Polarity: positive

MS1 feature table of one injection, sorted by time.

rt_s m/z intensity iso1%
979 534.487 5.3e1 54
979 496.318 4.1e1 -
979 692.679 3.8e1 -
979 584.589 3.1e1 -
979 129.986 2.3e1 -
979 598.505 1.9e1 -
979 616.567 6.7e1 -
979 540.539 6.7e1 -
979 548.504 6.2e1 -
979 336.322 5.7e1 -
979 508.475 4.5e1 -
979 362.921 3.1e1 -
979 707.710 2.1e1 -
980 622.617 8.1e1 -
980 652.646 5.0e1 -
980 158.958 4.8e1 -
980 100.507 4.0e1 -
980 541.525 3.3e1 -
980 498.888 2.7e1 -
980 641.595 1.6e1 -
980 648.618 7.0e1 58
980 624.617 6.2e1 -
980 660.627 5.5e1 -
980 496.465 5.2e1 -
980 586.512 5.0e1 -
980 496.808 2.3e1 -
980 443.325 1.8e1 -
980 685.612 1.7e1 -
981 576.538 7.3e1 -
981 526.518 6.6e1 -
981 546.488 4.2e1 -
981 647.614 4.2e1 -
981 642.579 4.1e1 -
981 700.653 2.4e1 -
981 583.581 4.2e1 -
981 642.595 3.8e1 -
981 407.325 2.4e1 -
981 500.511 2.1e1 -
981 469.903 1.9e1 -
982 524.505 6.8e1 -
982 574.523 5.3e1 -
982 621.589 5.3e1 -
982 674.636 5.2e1 -
982 676.665 4.6e1 -
982 561.506 3.3e1 -
982 492.436 2.1e1 -
982 530.460 1.9e1 -
982 538.521 7.9e1 -
982 554.552 7.2e1 -
982 540.530 7.1e1 -
982 644.590 6.0e1 -
982 633.607 4.2e1 -
982 184.982 3.2e1 -
982 704.677 3.0e1 -
982 443.319 2.4e1 -
982 543.558 1.8e1 -
982 744.727 1.8e1 -
983 560.498 5.0e1 -
983 553.535 3.5e1 -
983 656.599 3.4e1 -
983 698.640 2.4e1 -
983 706.701 2.2e1 -
983 573.513 2.1e1 -
983 599.501 2.1e1 -
983 568.559 8.3e1 -
983 593.558 4.9e1 -
983 498.486 3.6e1 -
983 531.382 2.5e1 -
984 658.607 4.7e1 -
984 586.521 3.9e1 -
984 670.605 3.1e1 -
984 485.347 2.6e1 -
984 111.515 2.2e1 -
984 644.601 6.1e1 -
984 607.582 5.8e1 -
984 548.498 5.7e1 -
984 441.335 4.9e1 -
984 688.645 4.0e1 -
984 597.597 3.6e1 -
984 684.626 2.8e1 -
984 527.522 2.1e1 -
984 691.672 2.1e1 -
984 507.460 1.9e1 -
984 509.475 1.8e1 -
985 555.561 3.1e1 -
985 399.296 2.9e1 -
985 482.455 2.6e1 -
985 576.534 8.0e1 -
985 837.571 6.8e1 -
985 621.605 4.4e1 -
985 496.476 3.7e1 -
985 523.489 3.2e1 -
985 413.258 3.1e1 -
986 522.493 5.6e1 -
986 605.567 5.0e1 -
986 589.533 4.3e1 -
986 690.667 3.9e1 -
986 563.530 3.7e1 -
986 537.513 3.7e1 -
986 686.646 3.4e1 -
986 663.445 2.3e1 -
986 430.281 2.1e1 -
986 648.629 7.1e1 53
986 540.541 5.8e1 -
986 664.650 5.3e1 -
986 553.544 4.6e1 -
986 569.564 4.0e1 -
986 591.551 3.9e1 -
986 572.499 3.9e1 -
986 651.649 2.9e1 -
987 793.557 7.8e1 -
987 676.655 5.3e1 -
987 560.508 4.9e1 -
987 362.927 3.8e1 -
987 647.609 3.8e1 -
987 615.537 2.5e1 -
987 486.477 2.0e1 -
987 341.244 1.9e1 -
987 588.536 5.5e1 -
987 542.546 2.6e1 -
987 679.671 2.5e1 -
987 143.954 2.1e1 -
988 793.546 7.4e1 -
988 534.492 4.8e1 -
988 553.536 4.4e1 -
988 541.534 2.8e1 -
988 685.422 2.3e1 -
988 548.502 6.5e1 -
988 646.611 5.9e1 -
988 593.570 5.3e1 -
988 265.952 4.8e1 -
988 663.650 3.5e1 -
988 544.468 3.2e1 -
988 139.981 2.2e1 -
988 715.649 2.0e1 -
988 726.671 2.0e1 -
988 734.767 1.8e1 -
988 732.731 1.7e1 -
989 610.607 6.4e1 -
989 688.645 4.9e1 -
989 566.871 3.2e1 -
989 744.569 3.1e1 -
989 702.838 2.7e1 -
989 504.432 1.7e1 -
989 568.564 7.7e1 -
989 674.638 4.4e1 -
989 642.575 3.8e1 -
989 730.693 2.0e1 -
990 157.079 6.9e1 -
990 560.501 4.9e1 -
990 609.605 4.4e1 -
990 498.884 3.8e1 -
990 527.521 2.5e1 -
990 575.389 2.3e1 -
990 590.548 8.4e1 -
990 609.591 4.7e1 -
990 639.639 2.7e1 -
991 565.533 4.3e1 -
991 537.509 3.9e1 -
991 556.568 3.9e1 -
991 629.572 2.0e1 -
991 265.957 5.2e1 -
991 143.064 2.8e1 -
991 685.625 1.8e1 -
992 614.546 4.9e1 -
992 534.483 4.9e1 48
992 508.474 4.0e1 -
992 520.470 3.8e1 -
992 716.660 2.8e1 -
992 665.642 2.6e1 -
992 601.523 2.5e1 -
992 324.322 6.8e1 -
992 562.511 6.0e1 -
992 602.545 5.7e1 -
992 539.517 3.9e1 -
992 673.632 2.7e1 -
992 657.596 2.7e1 -
992 675.634 2.3e1 -
993 656.577 5.3e1 -
993 525.504 3.2e1 -
993 663.457 3.0e1 -
993 518.459 2.7e1 -
993 581.574 4.7e1 -
993 623.612 4.4e1 -
993 478.432 2.1e1 -
993 667.667 1.9e1 -
994 608.593 8.1e1 -
994 618.579 7.8e1 -
994 574.516 5.6e1 47
994 566.869 4.6e1 -
994 567.564 4.2e1 -
994 589.528 3.5e1 -
994 597.607 3.3e1 -
994 645.602 2.8e1 -
994 638.629 4.7e1 -
994 115.084 3.8e1 -
994 511.483 2.1e1 -
995 562.519 7.2e1 -
995 617.455 6.3e1 -
995 406.323 5.5e1 -
